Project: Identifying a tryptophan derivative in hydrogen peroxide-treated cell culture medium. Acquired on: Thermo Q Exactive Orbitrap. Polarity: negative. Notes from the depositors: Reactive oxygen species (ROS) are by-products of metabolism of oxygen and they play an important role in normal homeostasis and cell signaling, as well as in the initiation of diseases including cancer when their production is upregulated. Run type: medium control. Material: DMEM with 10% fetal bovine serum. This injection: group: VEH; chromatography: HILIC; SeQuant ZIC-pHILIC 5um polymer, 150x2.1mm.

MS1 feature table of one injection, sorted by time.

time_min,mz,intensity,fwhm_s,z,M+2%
9.14,131.0352,3.7e5,12,-,-
9.36,180.0658,8.6e6,17,1,-
9.36,190.0931,3.0e6,15,-,-
9.36,354.0320,8.1e5,14,1,6
9.36,202.0479,6.1e5,22,-,-
9.36,383.1228,3.4e5,14,1,-
9.36,364.0594,2.5e5,14,1,5
9.36,393.1503,2.3e5,14,1,-
9.36,131.0352,2.1e5,11,-,-
9.38,196.0737,5.2e5,12,1,-
9.51,291.0656,2.3e5,23,-,-
9.53,96.9763,2.3e5,150,-,-
9.65,135.0288,1.2e6,14,1,-
9.72,245.0429,2.0e6,11,1,1
9.77,131.0352,2.9e5,10,-,-
9.84,164.0377,4.3e6,11,1,4
9.84,338.0041,7.7e5,11,1,9
9.84,129.0183,3.5e5,25,1,-
9.84,96.9763,2.3e5,26,-,-
9.84,211.0008,2.1e5,13,1,-
9.93,90.9703,4.6e5,152,-,-
9.95,123.9010,3.1e5,54,-,-
10.02,174.8280,6.0e5,14,-,-
10.05,170.8324,3.1e6,13,1,79
10.05,168.8354,2.0e6,13,-,-
10.05,176.8253,2.3e5,11,-,-
10.07,131.0353,2.7e5,15,-,-
10.07,167.8359,2.5e5,12,-,-
10.07,169.8328,2.3e5,10,-,-
10.09,115.0026,2.8e5,13,-,-
10.14,208.9339,6.9e6,16,-,-
10.14,210.9309,2.9e6,15,-,-
10.14,209.9336,6.7e5,15,1,34
10.14,288.9090,6.0e5,14,-,-
10.14,155.9102,4.9e5,10,1,75
10.14,130.9562,3.5e5,15,-,-
10.14,280.1038,2.5e5,16,1,-
10.14,131.0352,2.4e5,6,-,-
10.16,286.9119,1.5e6,14,-,-
10.16,232.9243,5.1e5,18,-,-
10.19,181.0709,2.3e5,14,1,-
10.21,130.8881,1.8e6,19,1,38
10.21,128.8910,1.5e6,21,1,-
10.21,217.0479,1.4e6,11,1,31
10.21,330.9189,1.2e6,19,1,43
10.21,94.9240,1.2e6,31,-,-
10.21,312.9083,7.7e5,21,1,39
10.21,329.9226,2.8e5,19,-,-
10.21,285.0455,2.2e5,11,-,-
10.21,336.8985,2.2e5,21,1,15
10.23,92.9269,1.9e6,31,-,-
10.23,308.0988,5.0e5,10,1,7
10.23,258.9209,3.5e5,21,-,-
10.28,146.8657,2.8e5,19,-,-
10.28,144.8687,2.6e5,21,-,-
10.28,276.9316,2.1e5,21,-,-
10.37,198.9536,3.3e5,19,-,-
10.40,252.9414,2.4e5,21,-,-
10.43,96.9856,2.6e5,8,-,-
10.46,142.9719,6.8e5,13,-,-
10.46,246.0570,2.1e5,34,1,-
10.46,144.9689,2.1e5,13,-,-
10.48,70.9449,2.1e6,15,-,-
10.48,72.9419,1.8e6,15,-,-
10.48,195.9754,6.9e5,12,-,-
10.48,140.9748,6.5e5,13,-,-
10.48,87.9715,4.9e5,13,-,-
10.48,193.9784,4.8e5,12,-,-
10.48,197.9725,3.4e5,13,-,-
10.48,74.9390,3.3e5,15,-,-
10.51,89.9685,3.2e5,13,-,-
10.53,195.0503,5.7e6,19,1,1
10.53,96.9508,2.2e5,6,-,-
10.55,112.9844,1.8e6,22,1,-
10.55,346.0559,1.4e6,10,1,3
10.57,96.9686,2.6e7,30,1,38
10.57,89.0233,1.8e6,23,1,-
10.57,128.0342,2.8e5,21,1,-
10.57,131.0339,2.2e5,19,-,-
10.61,215.0321,2.6e7,12,1,35
10.61,292.0722,1.5e7,11,1,32
10.61,242.0796,6.4e6,11,1,1
10.61,117.0182,7.1e5,18,1,-
10.61,549.1762,3.6e5,10,1,34
10.61,96.9516,2.7e5,8,-,-
10.63,170.8324,1.5e6,14,-,-
10.63,75.0076,1.0e6,40,1,-
10.63,168.8354,9.0e5,12,-,-
10.63,172.8294,7.0e5,12,1,44
10.63,215.0095,4.2e5,25,1,-
10.63,312.1316,3.9e5,12,1,-
10.63,129.0546,2.3e5,48,1,-
10.66,197.0213,1.4e6,12,1,-
10.66,132.8667,5.8e5,17,-,-
10.66,134.8638,3.5e5,16,-,-
10.69,318.0958,1.1e7,12,1,2
10.69,171.0055,6.9e6,12,1,1
10.69,256.0953,1.7e6,12,1,-
10.69,115.0390,2.8e5,91,-,-
10.69,226.0481,2.8e5,12,1,-
10.69,109.0396,2.3e5,24,-,-
10.73,118.0498,1.4e7,13,1,1
10.73,119.0532,6.2e5,13,1,16
10.73,74.0236,4.7e5,13,-,-
10.73,375.1540,2.1e5,10,-,-
10.75,123.0603,9.4e5,13,-,-
10.75,662.1038,4.1e5,12,1,5
10.75,253.9146,3.8e5,10,1,38
10.75,251.9176,3.0e5,10,-,-
10.78,298.1143,2.4e6,10,1,-
10.80,130.0611,6.1e5,11,1,-
10.80,292.0163,2.8e5,11,-,-
10.88,165.0183,1.5e7,13,1,1
10.88,121.0284,3.8e6,13,1,-
10.90,88.0392,2.8e6,14,1,-
10.93,92.0464,2.9e5,11,-,-
10.95,154.0612,3.3e6,20,1,-
10.95,163.0725,2.5e6,21,-,-
10.95,172.9570,7.6e5,15,-,-
10.97,179.0553,6.3e5,15,1,-
10.97,242.0515,5.1e5,18,1,-
10.99,107.0352,5.1e5,9,-,-
10.99,71.0127,4.0e5,18,-,-
10.99,113.0233,3.9e5,18,1,-
10.99,101.0233,3.2e5,18,1,-
11.01,170.8324,4.5e5,5,-,-
11.01,168.8354,2.8e5,5,-,-
11.01,172.8294,2.3e5,5,-,-
11.05,161.0446,6.1e5,12,1,8
11.05,166.0535,3.0e5,232,-,-
11.05,193.0725,2.9e5,11,1,11
11.05,95.9790,2.7e5,38,-,-
11.05,235.0754,2.0e5,12,-,-
11.08,330.1421,2.1e6,9,1,2
11.08,324.0439,4.3e5,10,1,7
11.10,311.0933,3.6e6,12,1,4
11.10,309.0866,8.6e5,12,1,-
11.10,306.0766,4.3e5,12,-,-
11.10,307.0800,2.1e5,12,-,-
11.13,323.1464,5.2e5,10,-,-
11.13,150.1112,5.0e5,6,-,-
11.13,265.0863,2.1e5,10,-,-
11.15,132.0669,2.4e6,12,-,-
11.15,149.0743,2.2e6,14,-,-
11.15,146.0579,2.0e6,14,1,1
11.15,172.0597,7.9e5,15,-,-
11.15,145.0609,6.3e5,14,1,16
11.15,301.1645,5.1e5,9,-,-
11.15,297.0751,3.6e5,11,-,-
11.18,150.0775,5.6e7,14,1,1
11.18,275.0933,4.0e5,11,-,-
11.18,151.0744,3.5e5,12,-,-
11.18,148.0710,2.9e5,14,-,-
11.20,271.0039,4.6e5,9,1,9
11.20,123.9809,3.4e5,9,-,-
11.20,124.0310,3.2e5,9,-,-
11.20,297.9725,2.5e5,12,-,-
11.23,124.0062,3.1e7,12,1,4
11.23,249.0218,6.5e5,9,1,9
11.23,125.0096,6.2e5,12,-,-
11.23,125.0057,2.1e5,12,-,-
11.23,79.9562,2.0e5,7,-,-
11.28,106.0399,1.5e6,8,1,-
11.28,107.0352,4.9e5,13,-,-
11.30,151.0957,3.0e5,10,-,-
11.33,173.0437,5.5e5,14,-,-
11.33,110.9841,5.1e5,13,-,-
11.33,307.0735,4.5e5,12,1,-
11.33,333.1449,3.5e5,12,-,-
11.33,130.0410,2.7e5,8,-,-
11.37,151.0615,7.5e7,14,1,1
11.37,149.0550,2.1e7,14,1,-
11.37,146.0449,8.3e6,14,-,-
11.37,147.0483,5.7e6,14,-,-
11.37,148.0516,5.4e6,14,-,-
11.37,133.0510,4.3e6,14,-,-
11.37,106.0683,4.3e6,14,-,-
11.37,152.0586,3.2e6,14,-,-
11.37,147.0421,1.4e6,13,1,-
11.37,105.0650,1.2e6,14,-,-
11.37,131.0443,1.1e6,13,1,-
11.37,123.9010,5.1e5,212,-,-
11.37,128.0342,4.6e5,16,-,-
11.37,104.0616,4.2e5,12,-,-
11.37,102.0549,4.1e5,17,-,-
11.37,103.0583,3.4e5,13,-,-
11.37,129.0376,3.2e5,12,-,-
11.39,334.1288,2.5e6,12,1,1
11.39,151.0279,7.0e5,15,-,-
11.43,332.1221,6.5e5,12,1,-
11.43,329.1120,2.6e5,12,-,-
11.43,330.1154,2.1e5,12,-,-
11.45,122.9842,1.5e6,17,1,-
11.45,167.0344,4.9e5,15,-,-
11.48,244.0588,2.2e7,17,1,1
11.48,96.9684,1.4e7,17,1,1
11.48,182.0579,1.1e7,17,1,1
11.48,78.9579,2.7e6,17,-,-
11.48,95.9606,1.5e6,17,-,-
11.48,152.0107,1.1e6,16,1,-
11.48,427.1253,9.7e5,12,1,2
11.48,280.0356,8.3e5,12,1,-
11.48,183.0613,5.6e5,15,1,-
11.48,168.0422,4.6e5,15,1,-
11.48,365.1249,3.3e5,12,1,-
11.48,548.1919,2.2e5,11,1,-
11.50,178.0534,2.1e6,12,1,10
11.50,176.0466,6.6e5,12,-,-
11.50,174.0399,4.1e5,12,-,-
11.50,177.0500,3.6e5,12,-,-
11.50,175.0433,2.7e5,10,-,-
11.64,90.0460,2.3e5,14,-,-
11.67,136.0424,1.6e7,14,-,-
11.67,135.0392,2.7e6,14,-,-
11.67,91.0493,1.0e6,14,-,-
11.67,133.0263,6.4e5,14,-,-
11.67,92.0464,4.8e5,14,-,-
11.67,89.0426,2.3e5,14,-,-
11.69,137.0395,7.9e6,14,1,1
11.69,134.0358,5.5e6,14,-,-
11.69,132.0291,4.7e6,14,-,-
11.69,133.0325,2.5e6,14,-,-
11.69,119.0160,2.3e5,14,-,-
11.73,171.0055,4.5e6,13,1,1
11.73,214.0480,4.0e6,13,1,1
11.75,74.0236,2.0e6,12,1,-
11.80,116.0454,4.2e5,11,-,-
11.83,208.9340,5.8e5,6,-,-
11.83,124.0063,3.6e5,6,-,-
11.83,232.9243,2.2e5,6,-,-
11.83,210.9311,2.1e5,6,-,-
11.85,104.0341,8.2e6,14,1,-
11.85,108.0412,8.8e5,12,-,-
11.89,273.0380,4.4e6,9,1,2
11.89,278.0004,7.7e5,14,1,5
11.89,326.0387,2.6e5,11,1,-
11.91,210.0279,1.2e6,11,1,1
11.91,609.0859,5.6e5,11,1,14
11.98,258.0383,2.9e5,12,1,-
11.98,149.0356,2.1e5,6,-,-
12.01,152.0457,2.9e6,11,-,-
12.01,121.0316,1.4e6,10,-,-
12.01,147.0289,8.0e5,12,-,-
12.01,150.0390,7.9e5,11,1,-
12.01,117.0182,6.0e5,12,-,-
12.01,119.0249,3.7e5,10,1,-
12.01,148.0323,2.3e5,11,-,-
12.08,168.9899,3.4e5,13,1,-
12.08,341.1090,3.3e5,13,1,2
12.10,194.0243,2.1e5,25,-,-
12.12,112.0393,4.8e5,26,1,1
12.12,115.0430,3.1e5,26,-,-
12.12,190.0172,3.1e5,27,1,4
12.17,235.9533,3.2e5,55,-,-
12.19,154.9464,4.7e5,45,-,-
12.19,173.9567,2.6e5,45,1,3
12.21,208.9341,2.8e5,47,-,-
12.24,76.9689,2.7e5,229,-,-
12.26,172.9571,2.8e6,48,-,-
12.26,232.9244,3.2e5,44,-,-
12.26,95.9790,3.0e5,184,-,-
12.37,150.0301,3.2e6,14,-,-
12.37,145.0133,3.0e5,12,-,-
12.40,105.0367,9.2e5,14,-,-
12.40,148.0234,8.5e5,14,1,-
12.40,104.0334,2.3e5,11,-,-
12.40,146.0167,2.2e5,12,-,-
12.40,147.0200,2.1e5,14,-,-
12.58,103.0026,3.9e5,12,1,-
12.63,333.0594,6.3e6,12,1,2
12.69,106.0400,9.6e5,14,1,1
12.69,107.0352,3.4e5,11,1,-
12.84,137.0265,1.6e7,14,1,1
12.84,135.0199,5.2e6,14,-,-
12.84,133.0132,5.1e6,14,-,-
12.84,134.0166,2.4e6,14,-,-
12.84,136.0232,2.4e6,14,-,-
12.84,119.0160,1.1e6,13,-,-
12.84,117.0093,3.6e5,13,-,-
12.84,115.0026,3.5e5,13,-,-
13.02,208.9341,2.3e5,61,-,-
13.11,568.0590,5.5e5,14,1,4
13.11,283.0298,2.5e5,10,1,3
13.13,179.0553,1.4e7,14,1,1
13.13,215.0322,1.3e6,11,1,32
13.13,359.1197,1.1e6,11,1,2
13.13,201.0374,4.5e5,14,1,-
13.13,219.0356,2.6e5,14,1,12
13.16,161.0447,4.5e5,14,1,-
13.16,242.0515,3.9e5,12,1,-
13.18,193.0644,3.9e5,12,1,-
13.44,179.0488,8.0e5,11,1,1
13.44,136.0426,3.9e5,11,-,-
13.44,177.0420,2.6e5,7,-,-
13.44,259.0224,2.1e5,14,1,-
13.47,430.0978,3.7e5,13,1,11
13.47,434.1049,2.2e5,13,1,8
14.10,621.1794,2.8e6,14,1,7
14.10,310.0855,1.6e6,14,1,-
14.10,619.1728,1.4e6,14,1,-
14.10,309.0822,8.9e5,14,2,-
14.10,616.1630,6.5e5,14,-,-
14.10,617.1663,6.1e5,14,-,-
14.10,618.1698,4.5e5,13,-,-
14.10,307.5772,4.4e5,14,-,-
14.10,308.0789,3.9e5,13,-,-
14.10,612.1428,3.2e5,14,-,-
14.10,308.5805,2.9e5,14,-,-
14.10,613.1395,2.5e5,14,1,7
14.10,305.5671,2.1e5,13,1,-
14.32,252.9146,4.5e5,18,-,-
14.32,348.9029,2.3e5,11,1,13
14.35,270.9253,7.1e5,11,-,-
14.39,88.9869,4.3e5,11,-,-
14.42,96.9760,3.5e5,8,-,-
14.48,106.0399,1.4e6,8,1,-
14.48,107.0351,4.6e5,8,-,-
14.48,83.0240,2.1e5,89,-,-
14.51,96.9587,7.4e7,7,1,5
14.53,97.9583,5.3e5,15,-,-
14.53,194.8784,2.1e5,11,-,-
14.55,96.9761,9.9e5,8,-,-
14.55,118.9409,8.9e5,24,-,-
14.55,176.9161,3.8e5,15,-,-
14.55,194.9765,2.8e5,11,-,-
14.55,152.9166,2.4e5,23,-,-
14.58,194.9267,3.2e7,15,1,9
14.58,216.9089,1.2e6,22,-,-
14.58,195.9261,4.5e5,15,-,-
14.58,136.9390,3.2e5,20,1,13
14.58,254.8941,3.0e5,15,-,-
14.58,314.8646,2.1e5,16,1,16
14.60,96.9412,8.4e5,15,-,-
14.60,314.8770,2.6e5,15,-,-
14.62,96.9758,6.8e5,9,-,-
14.64,75.0076,3.7e5,170,-,-
14.66,138.9696,2.4e5,10,-,-
14.69,174.9366,1.2e6,28,-,-
14.71,177.0218,2.3e5,10,1,-
14.75,270.9253,7.1e5,8,-,-
14.75,252.9146,3.5e5,8,-,-
14.84,106.0399,1.1e6,22,1,1
14.84,107.0352,3.7e5,20,1,-
15.44,309.0779,2.1e5,12,1,4
17.17,106.0400,4.1e5,15,-,-
17.22,194.9052,4.0e5,86,-,-
17.36,116.9275,3.8e5,87,-,-
17.57,74.9927,3.6e5,469,-,-
17.73,75.0076,3.7e5,82,-,-
18.03,116.9275,4.6e5,39,-,-
18.05,194.9052,5.0e5,35,-,-
18.28,75.0076,3.7e5,64,-,-
18.45,112.9362,3.3e5,12,-,-
18.96,172.9571,1.5e6,461,-,-
18.96,145.0972,9.4e5,23,1,-
18.96,75.0076,4.0e5,10,-,-
18.98,154.9465,2.3e5,471,-,-
19.62,106.0399,8.3e5,45,-,-
19.64,107.0352,3.0e5,22,1,-
19.99,173.1035,1.3e6,27,1,-
20.08,183.1119,7.7e5,28,-,-
20.27,235.9533,2.5e5,475,-,-
21.61,106.0399,4.0e5,30,1,-
22.53,90.9703,1.0e6,583,-,-
22.62,74.9926,3.6e5,55,-,-
23.50,106.0399,4.5e5,36,1,-
23.78,156.9075,2.2e5,32,1,33
23.96,94.9918,1.1e6,236,-,-
24.12,74.9926,3.2e5,65,-,-
24.17,146.9650,2.5e5,59,-,-
24.31,156.9422,3.9e5,44,-,-
24.34,75.0076,5.1e5,334,-,-
24.34,140.9646,2.0e5,21,-,-
24.37,180.9572,3.1e5,13,-,-
24.40,200.9566,2.0e5,15,-,-
24.54,100.9659,4.6e5,34,-,-
24.54,344.8773,2.8e5,35,-,-
24.54,186.9715,2.1e5,33,-,-
24.57,162.9216,7.6e5,17,-,-
24.57,420.8649,4.0e5,24,-,-
24.57,190.9428,3.9e5,35,-,-
24.57,101.0033,3.4e5,18,-,-
24.57,188.8911,3.1e5,28,-,-
24.57,432.3699,2.8e5,27,2,-
24.57,185.9705,2.7e5,38,-,-
24.57,547.8287,2.5e5,27,-,-
24.57,123.9698,2.3e5,35,-,-
24.57,334.7842,2.2e5,28,-,-
24.57,122.9414,2.2e5,29,-,-
24.60,389.8772,4.0e6,24,-,-
24.60,401.8708,2.4e6,27,1,-
24.60,202.9519,1.9e6,30,-,-
24.60,325.9038,1.4e6,27,-,-
24.60,335.8995,1.3e6,31,-,-
24.60,504.8601,1.1e6,24,-,-
24.60,515.8511,1.1e6,24,-,-
24.60,526.8290,9.5e5,20,1,-
24.60,163.9624,9.2e5,33,-,-
24.60,654.7893,6.5e5,24,-,-
24.60,495.8422,6.2e5,24,-,-
